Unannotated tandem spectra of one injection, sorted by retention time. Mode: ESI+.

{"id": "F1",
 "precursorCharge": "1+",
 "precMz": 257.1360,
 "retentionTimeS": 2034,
 "MZ": [68.976,81.929,85.888,119.058,159.810,199.949,257.136],
 "height": [2,3,3,3,3,3,100]}

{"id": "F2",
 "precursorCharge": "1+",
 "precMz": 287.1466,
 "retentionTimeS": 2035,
 "MZ": [55.960,63.937,65.895,90.092,111.117,112.016,219.051,235.141,287.147],
 "height": [5,6,5,6,11,7,18,7,100]}

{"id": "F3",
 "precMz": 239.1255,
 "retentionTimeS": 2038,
 "MZ": [198.183,219.128,239.126],
 "height": [30,86,100]}

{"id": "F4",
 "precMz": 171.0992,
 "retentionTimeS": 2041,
 "MZ": [60.933,83.086,89.071,107.086,111.080,125.097,153.091,154.087,171.099],
 "height": [2,4,7,3,3,3,7,3,100]}

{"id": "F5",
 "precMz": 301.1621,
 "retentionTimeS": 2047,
 "MZ": [83.891,170.124,188.936,215.192,216.976,216.989,301.162],
 "height": [6,6,7,6,12,14,100]}

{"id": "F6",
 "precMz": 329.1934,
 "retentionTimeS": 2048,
 "MZ": [54.026,80.084,98.984,116.995,152.144,174.992,215.794,229.105,304.166,329.194],
 "height": [5,5,37,6,5,9,34,25,18,100]}

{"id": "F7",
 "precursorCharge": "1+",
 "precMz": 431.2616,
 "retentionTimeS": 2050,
 "MZ": [55.905,64.980,71.976,106.989,108.081,121.851,149.033,215.084,216.128,304.163,380.026,400.383,418.480,431.261],
 "height": [7,6,6,7,7,7,7,7,7,9,7,7,6,100]}

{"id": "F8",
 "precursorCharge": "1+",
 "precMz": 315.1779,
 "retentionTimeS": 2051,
 "MZ": [137.113,185.896,206.895,216.263,304.163,304.179,315.178],
 "height": [2,2,2,11,3,2,100]}

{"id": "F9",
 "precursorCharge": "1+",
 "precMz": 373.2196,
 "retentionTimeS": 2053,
 "MZ": [51.956,63.974,95.968,99.095,112.066,255.155,304.159,314.873,323.732,353.858,373.219],
 "height": [2,2,3,3,3,3,6,3,3,2,100]}

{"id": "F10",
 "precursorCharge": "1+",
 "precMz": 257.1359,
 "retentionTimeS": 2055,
 "MZ": [218.744,237.802,257.136],
 "height": [4,2,100]}

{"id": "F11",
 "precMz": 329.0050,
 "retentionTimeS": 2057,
 "MZ": [85.959,91.948,98.984,111.148,174.993,217.008,229.105,242.249,304.174],
 "height": [12,14,100,13,35,57,41,14,22]}

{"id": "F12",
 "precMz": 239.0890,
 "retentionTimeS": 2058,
 "MZ": [66.960,239.090],
 "height": [3,100]}

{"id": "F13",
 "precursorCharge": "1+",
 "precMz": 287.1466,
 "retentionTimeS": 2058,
 "MZ": [111.117,112.031,177.786,182.914,203.102,216.214,216.227,287.146],
 "height": [13,5,6,6,6,17,14,100]}

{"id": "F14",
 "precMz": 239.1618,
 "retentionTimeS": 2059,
 "MZ": [88.877,95.114,163.076,185.165,221.053,221.062,221.072,239.162],
 "height": [20,18,25,19,24,20,22,100]}

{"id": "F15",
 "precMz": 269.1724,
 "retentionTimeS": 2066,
 "MZ": [76.078,166.945,169.047,269.173],
 "height": [2,3,8,100]}

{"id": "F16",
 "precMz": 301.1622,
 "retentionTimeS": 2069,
 "MZ": [79.908,100.122,109.844,141.008,184.797,189.108,234.934,242.176,255.156,297.848,301.163],
 "height": [5,5,5,5,5,5,6,5,7,5,100]}

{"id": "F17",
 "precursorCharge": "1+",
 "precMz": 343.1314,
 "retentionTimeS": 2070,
 "MZ": [62.008,86.075,88.912,119.132,131.990,133.990,145.961,158.151,183.852,219.243,304.171,312.198,343.133],
 "height": [8,7,8,8,8,9,8,7,10,10,9,9,100]}

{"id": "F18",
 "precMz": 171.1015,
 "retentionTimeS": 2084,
 "MZ": [55.055,57.034,57.070,67.054,69.070,71.049,71.086,79.054,81.070,83.049,83.086,85.065,93.070,95.049,95.085,97.065,97.101,99.044,99.080,101.060,107.086,109.101,111.044,111.081,111.117,115.076,125.096,125.132,129.091,130.017,135.080,135.117,153.091,153.127,154.087,171.100],
 "height": [19,5,12,9,100,10,4,6,11,8,48,8,29,5,18,19,16,15,4,6,40,26,14,35,10,9,70,45,5,6,16,41,66,44,10,68]}

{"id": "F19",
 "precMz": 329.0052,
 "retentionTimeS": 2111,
 "MZ": [88.041,98.984,116.995,149.912,174.992,176.989,252.997,273.898,304.161,304.180,317.820],
 "height": [4,100,4,4,30,10,11,4,7,5,5]}

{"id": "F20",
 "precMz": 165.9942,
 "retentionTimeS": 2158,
 "MZ": [73.065,101.952,119.962,137.973,142.978,156.958,160.989],
 "height": [7,5,21,8,100,26,23]}

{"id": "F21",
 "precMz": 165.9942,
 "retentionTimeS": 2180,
 "MZ": [73.065,87.044,101.951,119.962,137.973,142.978,156.958,160.989],
 "height": [11,4,5,21,6,100,26,24]}

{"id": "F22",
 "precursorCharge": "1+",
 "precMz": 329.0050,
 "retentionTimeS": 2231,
 "MZ": [98.984,116.995,174.992,176.989,252.997],
 "height": [100,4,21,12,6]}

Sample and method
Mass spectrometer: Q Exactive HF
Study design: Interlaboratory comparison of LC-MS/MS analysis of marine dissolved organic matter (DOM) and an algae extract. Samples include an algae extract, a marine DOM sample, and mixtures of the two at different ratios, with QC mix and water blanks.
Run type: blank
Method: positive mode LC-MS/MS, Q Exactive HF
Study: DOM Interlab-LCMS 2021 - Lab24
